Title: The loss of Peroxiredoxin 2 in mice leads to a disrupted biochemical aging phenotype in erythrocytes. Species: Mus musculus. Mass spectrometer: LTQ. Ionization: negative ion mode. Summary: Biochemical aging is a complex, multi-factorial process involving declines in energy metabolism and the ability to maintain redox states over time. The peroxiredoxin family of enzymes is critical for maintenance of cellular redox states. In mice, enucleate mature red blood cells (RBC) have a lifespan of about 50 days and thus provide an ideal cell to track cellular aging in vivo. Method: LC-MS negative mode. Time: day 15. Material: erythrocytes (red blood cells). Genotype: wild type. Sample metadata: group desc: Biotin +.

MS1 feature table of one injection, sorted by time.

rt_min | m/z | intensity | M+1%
3.63 | 469.1 | 7.3e3 | 26
3.63 | 242.2 | 2.3e3 | -
3.63 | 312.3 | 2.2e3 | -
3.63 | 487.5 | 1.5e3 | -
3.63 | 476.6 | 1.3e3 | -
3.63 | 303.9 | 1.1e3 | -
3.64 | 266.6 | 1.9e3 | -
3.64 | 140.2 | 1.6e3 | -
3.64 | 239.0 | 1.5e3 | -
3.64 | 378.7 | 1.5e3 | -
3.64 | 441.4 | 1.1e3 | -
3.64 | 394.9 | 1.0e3 | -
3.64 | 506.0 | 1.7e3 | -
3.64 | 315.2 | 1.6e3 | -
3.64 | 485.5 | 1.2e3 | -
3.64 | 464.3 | 1.0e3 | -
3.64 | 388.7 | 9.7e2 | -
3.65 | 221.0 | 3.8e3 | -
3.65 | 363.7 | 1.7e3 | -
3.65 | 373.2 | 1.4e3 | -
3.65 | 491.9 | 1.2e3 | -
3.66 | 220.3 | 1.6e3 | -
3.66 | 329.5 | 1.3e3 | -
3.66 | 272.2 | 1.1e3 | -
3.66 | 412.9 | 9.7e2 | -
3.67 | 372.3 | 1.5e3 | -
3.67 | 224.1 | 1.4e3 | -
3.67 | 340.6 | 1.2e3 | -
3.67 | 696.4 | 1.1e3 | -
3.67 | 507.0 | 1.1e3 | -
3.68 | 576.3 | 1.2e3 | -
3.69 | 312.5 | 3.1e3 | -
3.69 | 201.1 | 3.0e3 | -
3.69 | 325.3 | 2.9e3 | -
3.69 | 418.3 | 2.3e3 | -
3.69 | 280.5 | 1.7e3 | -
3.69 | 477.9 | 1.2e3 | -
3.69 | 296.4 | 1.1e3 | -
3.69 | 464.7 | 1.0e3 | -
3.69 | 631.3 | 1.0e3 | -
3.70 | 524.5 | 1.1e3 | -
3.70 | 314.7 | 1.1e3 | -
3.70 | 447.4 | 9.6e2 | -
3.70 | 250.2 | 1.7e3 | -
3.70 | 494.3 | 1.4e3 | -
3.70 | 482.4 | 1.2e3 | -
3.70 | 376.6 | 1.2e3 | -
3.70 | 503.3 | 1.1e3 | -
3.70 | 600.4 | 9.9e2 | -
3.71 | 462.5 | 1.1e3 | -
3.71 | 395.5 | 1.0e3 | -
3.72 | 356.6 | 2.2e3 | -
3.72 | 258.9 | 1.5e3 | -
3.72 | 396.3 | 1.1e3 | -
3.72 | 374.7 | 1.1e3 | -
3.72 | 236.2 | 9.8e2 | -
3.73 | 279.3 | 2.0e3 | -
3.73 | 257.3 | 1.8e3 | -
3.73 | 415.7 | 1.5e3 | -
3.73 | 556.2 | 1.1e3 | -
3.73 | 432.5 | 1.1e3 | -
3.73 | 502.4 | 1.6e3 | -
3.73 | 246.9 | 1.4e3 | -
3.73 | 265.0 | 1.2e3 | -
3.73 | 365.4 | 1.1e3 | -
3.73 | 593.9 | 1.0e3 | -
3.74 | 500.6 | 1.2e3 | -
3.74 | 293.2 | 1.1e3 | -
3.75 | 518.1 | 1.5e3 | -
3.75 | 300.7 | 1.2e3 | -
3.75 | 523.1 | 1.2e3 | -
3.75 | 502.7 | 1.0e3 | -
3.75 | 415.0 | 9.8e2 | -
3.76 | 327.0 | 1.6e3 | -
3.76 | 494.5 | 1.2e3 | -
3.76 | 388.0 | 1.1e3 | -
3.77 | 446.9 | 2.2e3 | -
3.77 | 206.3 | 1.6e3 | -
3.77 | 381.1 | 1.1e3 | -
3.77 | 427.9 | 1.2e3 | -
3.77 | 478.6 | 1.0e3 | -
3.78 | 540.4 | 1.6e3 | -
3.78 | 216.2 | 1.1e3 | -
3.78 | 298.3 | 1.1e3 | -
3.78 | 226.4 | 1.0e3 | -
3.78 | 543.2 | 1.0e3 | -
3.79 | 350.6 | 2.7e3 | -
3.79 | 328.7 | 2.1e3 | -
3.79 | 312.9 | 2.0e3 | -
3.79 | 418.7 | 1.9e3 | 36
3.79 | 555.9 | 1.5e3 | -
3.79 | 388.6 | 1.2e3 | -
3.79 | 417.8 | 1.1e3 | -
3.79 | 455.0 | 1.0e3 | -
3.80 | 364.3 | 2.3e3 | -
3.80 | 392.5 | 1.2e3 | -
3.80 | 345.4 | 1.1e3 | -
3.80 | 242.6 | 3.0e3 | -
3.80 | 301.1 | 2.0e3 | -
3.80 | 702.8 | 1.0e3 | -
